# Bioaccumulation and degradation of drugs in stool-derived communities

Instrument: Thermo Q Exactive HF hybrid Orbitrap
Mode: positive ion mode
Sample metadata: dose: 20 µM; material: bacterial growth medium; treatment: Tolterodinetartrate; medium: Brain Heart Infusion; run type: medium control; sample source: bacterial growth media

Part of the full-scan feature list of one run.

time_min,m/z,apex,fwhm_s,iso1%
0.47,128.0708,2.3e6,8,-
0.47,233.1034,1.5e6,6,-
0.47,120.0446,1.2e6,4,-
0.47,379.1065,1.1e6,5,-
0.47,286.1553,5.6e5,2,-
0.47,427.0625,4.9e5,2,-
0.47,283.0223,4.1e5,4,-
0.47,167.1543,3.8e5,5,-
0.47,240.1231,3.2e5,6,-
0.47,379.9627,3.2e5,4,-
0.47,105.9542,3.2e5,6,-
0.47,255.0766,2.1e6,2,-
0.47,138.0551,1.5e6,7,-
0.47,147.0917,4.8e5,3,-
0.48,239.0114,4.3e5,5,-
0.49,86.0968,3.4e6,5,-
0.49,326.0799,2.1e6,6,-
0.49,315.1916,1.1e6,2,-
0.49,228.1232,7.7e5,5,-
0.49,230.1752,6.3e5,2,-
0.49,201.1235,6.0e5,3,-
0.49,317.2072,5.7e5,2,-
0.49,384.3474,5.2e5,7,-
0.49,207.1242,4.8e5,5,-
0.49,158.1540,4.5e5,6,-
0.49,182.9947,3.9e5,5,-
0.49,100.1124,3.6e5,7,-
0.49,251.1391,3.4e5,7,-
0.49,276.1232,3.2e5,2,-
0.49,114.0665,3.2e5,6,-
0.49,228.1959,3.1e5,6,-
0.49,301.1758,1.8e6,2,-
0.49,354.2388,1.2e6,2,17
0.49,327.1914,1.1e6,2,-
0.49,297.0532,8.0e5,4,-
0.49,537.5354,4.0e5,6,-
0.49,329.0057,3.6e5,7,-
0.49,274.0275,3.1e5,4,-
0.50,198.1318,3.5e6,7,-
0.50,140.0900,2.5e6,5,-
0.50,155.9742,1.9e6,2,-
0.50,194.1541,1.6e6,88,-
0.50,216.1595,1.2e6,2,-
0.50,199.0011,1.1e6,3,-
0.50,342.9313,6.8e5,2,-
0.50,173.9848,6.4e5,3,-
0.50,338.3418,5.3e5,6,-
0.50,442.9837,5.2e5,3,-
0.50,282.0254,3.8e5,5,-
0.50,214.1439,3.5e5,3,-
0.50,174.0762,3.1e5,4,-
0.51,303.0427,1.2e6,3,-
0.51,340.2232,1.0e6,3,-
0.51,171.1492,7.4e5,14,-
0.51,264.1595,6.7e5,2,-
0.51,407.9466,6.6e5,3,-
0.51,214.1071,6.1e5,6,-
0.51,70.0657,3.4e5,7,-
0.51,92.0373,3.4e5,6,-
0.51,250.1440,3.2e5,3,-
0.51,114.0552,4.5e6,2,-
0.51,170.0812,5.8e5,9,-
0.51,74.0605,4.7e5,9,-
0.51,680.4802,3.7e5,6,-
0.51,218.1541,3.5e5,6,-
0.51,262.1076,3.4e5,4,-
0.52,164.0706,2.6e6,4,-
0.52,111.0205,1.9e6,5,-
0.52,185.1285,1.5e6,5,-
0.52,215.0850,1.2e6,6,-
0.52,89.5071,1.1e6,6,-
0.52,109.0226,8.0e5,5,-
0.52,287.1602,6.4e5,4,-
0.52,115.0950,4.3e5,3,-
0.52,228.0076,3.1e5,6,-
0.53,309.0870,4.7e6,2,20
0.53,257.1860,3.8e6,3,14
0.53,124.0871,3.7e6,6,7
0.53,144.1019,2.1e6,5,-
0.53,271.2017,1.9e6,3,22
0.53,155.0816,1.8e6,4,-
0.53,121.0762,1.7e6,5,-
0.53,166.0975,1.4e6,3,-
0.53,239.1391,1.1e6,3,-
0.53,98.0604,1.0e6,5,-
0.53,196.0969,8.9e5,10,-
0.53,182.0813,7.9e5,5,-
0.53,326.2078,6.9e5,3,-
0.53,112.0182,6.8e5,4,-
0.53,291.1705,6.1e5,3,-
0.53,265.1548,6.0e5,2,-
0.53,142.1227,3.7e5,7,-
0.53,356.2545,3.1e6,3,19
0.53,188.1282,1.9e6,3,-
0.53,236.1282,1.8e6,3,15
0.53,116.0708,1.8e6,10,-
0.53,188.0741,1.4e6,7,-
0.53,172.0968,1.2e6,5,-
0.53,158.1177,9.9e5,6,-
0.53,110.5221,9.8e5,5,-
0.53,398.2285,9.7e5,2,-
0.53,310.0486,8.0e5,2,-
0.53,299.1602,7.8e5,3,-
0.53,300.1344,7.1e5,3,-
0.53,390.2388,6.7e5,3,-
0.53,312.0642,6.5e5,2,-
0.53,185.0744,6.0e5,3,-
0.53,226.1074,5.3e5,3,-
0.53,150.0584,4.1e5,7,-
0.53,289.1759,3.9e5,3,-
0.53,303.0097,3.5e5,2,-
0.53,313.1759,3.3e5,6,-
0.54,285.1441,1.9e6,3,-
0.54,112.0759,1.7e6,5,-
0.54,227.0113,1.2e6,2,-
0.54,275.1390,1.1e6,3,25
0.54,171.1128,8.3e5,2,-
0.54,279.1704,8.1e5,2,-
0.54,343.2230,7.2e5,2,-
0.54,212.1282,6.0e5,3,-
0.54,289.1577,3.5e5,2,-
0.54,127.0503,3.2e5,5,-
0.54,437.2758,3.0e5,2,-
0.55,384.2130,4.5e6,3,17
0.55,169.0608,2.0e6,2,-
0.55,152.0342,2.0e6,2,-
0.55,230.1389,1.5e6,3,-
0.55,258.1457,1.1e6,3,-
0.55,452.1828,1.0e6,2,-
0.55,243.1704,9.9e5,4,-
0.55,342.2389,9.8e5,3,-
0.55,116.0821,7.9e5,2,-
0.55,233.9883,7.7e5,2,-
0.55,198.1241,6.9e5,7,-
0.55,273.1445,5.7e5,3,-
0.55,324.1920,5.4e5,3,-
0.55,223.1077,4.8e5,2,-
0.55,300.2017,4.8e5,2,-
0.55,321.1811,4.3e5,4,-
0.55,305.1860,3.8e5,4,-
0.55,241.1183,3.8e5,7,-
0.55,344.2277,3.3e5,2,-
0.55,335.1599,3.1e5,7,-
0.55,128.5138,4.3e6,2,-
0.55,117.0060,4.3e6,2,-
0.55,217.9772,3.8e6,2,-
0.55,196.9566,3.5e6,3,-
0.55,167.0816,2.1e6,2,-
0.55,301.2124,1.6e6,2,-
0.55,194.1289,1.2e6,6,-
0.55,176.9507,1.2e6,2,-
0.55,241.0270,9.1e5,2,-
0.55,398.2652,8.0e5,2,-
0.55,192.1020,8.0e5,9,-
0.55,100.0577,6.3e5,2,-
0.55,402.0746,6.1e5,2,-
0.55,275.1602,5.1e5,2,-
0.55,406.1950,5.0e5,2,-
0.56,175.9826,2.5e6,7,-
0.56,134.9563,1.6e6,4,-
0.56,199.1442,1.1e6,2,-
0.56,180.9417,8.7e5,2,-
0.56,126.0915,8.7e5,5,-
0.56,379.1862,6.0e5,2,-
0.56,213.1234,4.0e5,3,-
0.56,287.1966,4.3e6,3,-
0.56,252.1231,3.8e6,3,-
0.56,147.0074,3.7e6,2,-
0.56,365.9029,3.7e6,2,-
0.56,97.0400,2.1e6,4,-
0.56,453.3072,2.0e6,8,-
0.56,324.8763,1.9e6,4,-
0.56,273.1809,1.5e6,3,-
0.56,223.9684,1.2e6,2,-
0.57,178.0896,4.3e6,3,-
0.57,221.9731,2.8e6,9,-
0.57,255.9628,2.4e6,7,-
0.57,158.0634,2.1e6,6,-
0.58,165.5011,2.5e6,4,-
0.58,157.0450,2.5e6,3,-
0.58,157.0011,1.8e6,3,-
0.58,297.9630,1.3e6,4,-
0.59,402.8901,4.1e6,3,-
0.59,145.4897,2.0e6,4,-
0.60,62.0190,4.1e6,8,-
0.60,319.1863,2.3e6,5,-
0.60,260.9560,1.8e6,5,-
0.60,161.0267,1.7e6,6,-
0.60,111.0556,1.1e6,3,-
0.60,101.0035,4.7e6,5,-
0.60,373.0073,3.1e6,2,-
0.60,83.0166,1.9e6,8,-
0.60,294.9930,1.6e6,2,-
0.60,114.0915,1.1e6,3,-
0.61,65.9941,1.9e6,8,-
0.61,274.1836,1.6e6,7,-
0.61,157.5880,1.6e6,3,-
0.61,160.0307,1.3e6,2,-
0.61,160.0343,3.5e6,5,-
0.61,81.0040,2.4e6,6,-
0.61,246.9312,1.6e6,4,-
0.63,162.0775,4.1e6,3,-
0.63,62.9905,3.3e6,6,-
0.64,124.0758,4.1e6,11,-
0.65,115.0505,3.8e6,3,-
0.65,305.1708,3.0e6,10,-
0.65,63.0070,2.6e6,6,-
0.65,181.0971,1.6e6,3,-
0.65,168.1020,1.5e6,4,-
0.65,146.0601,3.0e6,4,-
0.65,160.0969,2.4e6,3,-
0.65,273.1810,2.1e6,5,-
0.65,186.1124,9.7e5,3,-
0.66,186.0762,1.3e6,5,-
0.66,259.1653,1.5e6,9,-
0.66,134.9564,1.4e6,5,-
0.66,292.1034,1.1e6,4,-
0.67,339.1373,2.8e6,4,-
0.67,197.1285,1.2e6,5,-
0.68,108.0447,1.6e6,5,-
0.68,104.0709,1.4e6,5,-
0.68,147.0074,2.6e6,3,-
0.68,220.9761,2.0e6,8,-
0.68,365.9028,1.8e6,5,-
0.68,223.9685,1.2e6,3,-
0.68,439.0620,1.1e6,2,-
0.69,227.1391,4.4e6,6,-
0.69,176.9507,1.1e6,7,-
0.70,154.0863,4.0e6,8,-
0.70,149.0710,2.7e6,4,-
0.70,114.0916,1.7e6,52,-
0.70,188.0917,1.5e6,3,-
0.70,301.1186,1.1e6,3,-
0.70,309.1555,9.6e5,5,-
0.70,421.2447,9.4e5,5,-
0.70,241.0820,8.2e5,2,-
0.70,204.0867,8.9e5,4,-
0.70,184.1163,7.7e5,2,-
0.70,135.0554,6.4e5,3,-
0.70,151.0866,4.9e5,3,-
0.71,74.0969,3.1e6,15,-
0.71,128.5138,2.8e6,5,-
0.71,207.1857,2.2e6,4,-
0.71,208.0968,1.1e6,3,-
0.71,260.9989,6.2e5,4,-
0.72,326.1386,3.1e6,4,-
0.72,117.0059,2.8e6,6,-
0.72,229.1548,1.9e6,6,-
0.72,221.9680,1.5e6,7,-
0.72,201.1234,1.3e6,5,-
0.72,306.3994,1.1e6,5,-
0.72,209.9439,9.1e5,4,-
0.72,306.3899,7.7e5,4,-
0.72,143.0815,7.2e5,4,-
0.72,219.9658,6.6e5,6,-
0.72,168.0631,2.9e6,2,-
0.72,128.0707,2.3e6,5,-
0.72,199.9753,1.3e6,3,-
0.72,370.2335,1.3e6,5,-
0.72,313.1437,1.2e6,103,-
0.72,236.0952,1.0e6,4,-
0.72,301.1756,6.5e5,4,-
0.73,122.0966,3.2e6,4,-
0.73,263.9987,1.4e6,2,-
0.73,237.1236,9.2e5,4,-
0.73,202.1225,5.3e5,4,-
0.73,139.1230,5.2e5,4,-
0.74,173.1285,4.2e6,7,-
0.74,138.0914,3.1e6,9,-
0.74,114.0552,2.4e6,4,-
0.74,241.1700,2.0e6,3,-
0.74,213.1023,1.5e6,2,-
0.74,331.9150,1.2e6,2,-
0.74,301.0481,9.8e5,3,-
0.74,342.0746,8.8e5,3,-
0.74,282.1448,5.5e5,2,-
0.74,139.9633,5.3e5,15,-
0.74,195.1227,4.5e5,3,-
0.74,324.8769,4.1e5,2,-
0.74,184.9856,3.7e6,19,-
0.74,159.1129,1.3e6,6,-
0.74,511.2556,1.1e6,5,-
0.74,111.0205,9.0e5,8,-
0.74,198.1127,8.0e5,10,-
0.74,196.0582,6.1e5,2,-
0.74,296.0697,6.0e5,3,-
0.74,109.0226,5.4e5,9,-
0.75,156.0656,3.6e6,3,-
0.75,174.0761,2.0e6,3,-
0.75,327.9050,1.5e6,8,-
0.75,324.6032,1.4e6,8,-
0.76,159.9692,2.5e6,15,-
0.76,139.9880,1.5e6,17,-
0.76,296.1357,8.5e5,4,-
0.76,140.9958,5.7e5,14,-
0.76,184.0969,5.5e5,3,-
0.77,227.1542,4.7e6,6,18
0.77,169.0761,4.4e6,3,-
0.77,158.0813,1.9e6,4,-
0.77,317.0307,1.8e6,4,-
0.77,200.9958,1.5e6,11,-
0.77,291.1549,1.2e6,6,-
0.77,261.1444,8.2e5,6,-
0.77,247.1077,7.5e5,3,-
0.77,197.0969,6.9e5,5,-
0.78,183.9890,1.6e6,13,-
0.78,97.9691,1.2e6,15,-
0.78,287.8891,1.0e6,12,-
0.78,325.2392,9.4e5,4,-
0.78,70.0656,9.3e5,10,-
0.78,180.1019,8.5e5,4,-
0.78,235.1078,7.2e5,4,-
0.78,285.1447,5.2e5,9,-
0.78,214.1068,3.8e5,4,-
0.78,138.9954,3.0e6,15,-
0.78,113.9639,1.9e6,22,-
0.78,176.0919,1.7e6,3,-
0.78,327.1465,1.2e6,2,-
0.78,89.5072,1.1e6,8,-
0.78,425.9720,9.4e5,6,-
0.78,246.1336,6.7e5,4,-
0.79,81.8133,3.4e6,3,-
0.79,328.9159,2.5e6,9,-
0.79,358.0561,9.3e5,5,-
0.79,327.1359,7.9e5,4,-
0.79,280.1807,6.3e5,3,-
0.79,95.0608,6.0e5,7,-
0.79,110.5220,5.5e5,9,-
0.80,180.9899,2.1e6,15,-
0.80,257.1498,2.0e6,5,-
0.80,186.9810,1.7e6,17,-
0.80,197.0921,1.3e6,4,-
0.80,211.1264,1.0e6,4,-
0.80,280.0431,1.0e6,4,-
0.80,255.1342,7.7e5,7,-
0.80,223.9884,7.6e5,17,-
0.80,194.1038,7.1e5,4,-
0.80,238.1075,6.6e5,9,-
0.80,169.9774,5.0e5,11,-
0.80,168.1132,1.5e6,3,-
0.80,441.2709,1.2e6,3,-
0.80,321.0697,1.2e6,4,-
0.80,336.1897,9.5e5,7,-
0.80,210.1126,7.8e5,4,-
0.80,327.1550,5.5e5,4,-
0.80,149.0234,4.9e5,13,-
0.81,185.0970,3.7e6,4,-
0.81,98.5124,3.3e6,14,-
0.81,60.0450,3.1e6,24,-
0.81,110.0652,2.3e6,3,-
0.81,130.0864,1.9e6,6,-
0.81,234.1337,6.5e5,4,-
0.81,267.1325,5.4e5,4,-
0.82,437.1166,1.4e6,4,-
0.82,423.1027,1.1e6,4,-
0.82,493.2656,1.1e6,5,-
0.82,344.2179,2.5e6,8,-
0.82,245.1497,1.9e6,5,16
0.82,266.1653,1.7e6,4,-
0.82,271.1654,1.5e6,5,-
0.82,113.0348,9.6e5,3,-
0.82,129.0660,9.1e5,3,-
0.82,224.0118,9.0e5,16,-
0.82,294.0535,7.1e5,5,-
0.82,187.1078,6.3e5,4,-
0.82,252.1344,5.0e5,2,-
0.82,268.1293,4.6e5,2,-
0.82,273.1809,4.5e5,3,-
0.82,148.0605,4.1e5,4,-
0.82,536.1059,3.7e5,2,-
0.82,305.8996,3.4e5,5,-
0.82,152.1435,3.4e5,5,-
0.82,387.0873,3.2e5,2,-
0.82,303.1551,3.2e5,2,-
0.83,340.0591,1.1e6,5,-
0.83,192.0767,7.5e5,4,-
0.83,328.1769,6.6e5,4,-
0.83,153.1023,6.0e5,4,-
0.83,279.1337,5.6e5,9,-
0.83,515.2867,3.9e5,2,-
0.83,249.0060,3.6e5,2,-
0.83,274.2738,3.0e5,3,-
0.84,299.0325,1.9e6,5,-
0.84,97.5147,3.0e5,9,-
0.84,115.0869,1.7e6,5,-
0.84,480.1545,1.1e6,3,23
0.85,86.0968,3.4e6,19,-
0.85,197.1108,2.9e6,5,-
0.85,285.0168,2.0e6,4,-
0.85,172.0969,1.8e6,7,-
0.85,326.0435,1.3e6,4,-
0.85,192.0690,1.2e6,6,-
0.85,255.1705,8.0e5,5,-
0.85,143.0816,7.3e5,4,-
0.85,252.0843,4.8e5,2,-
0.85,239.1026,3.7e5,7,-
0.85,226.0121,3.5e5,12,-
0.85,217.1335,3.1e5,3,-
0.86,116.1436,1.6e6,17,-
0.86,477.2437,1.4e6,4,20
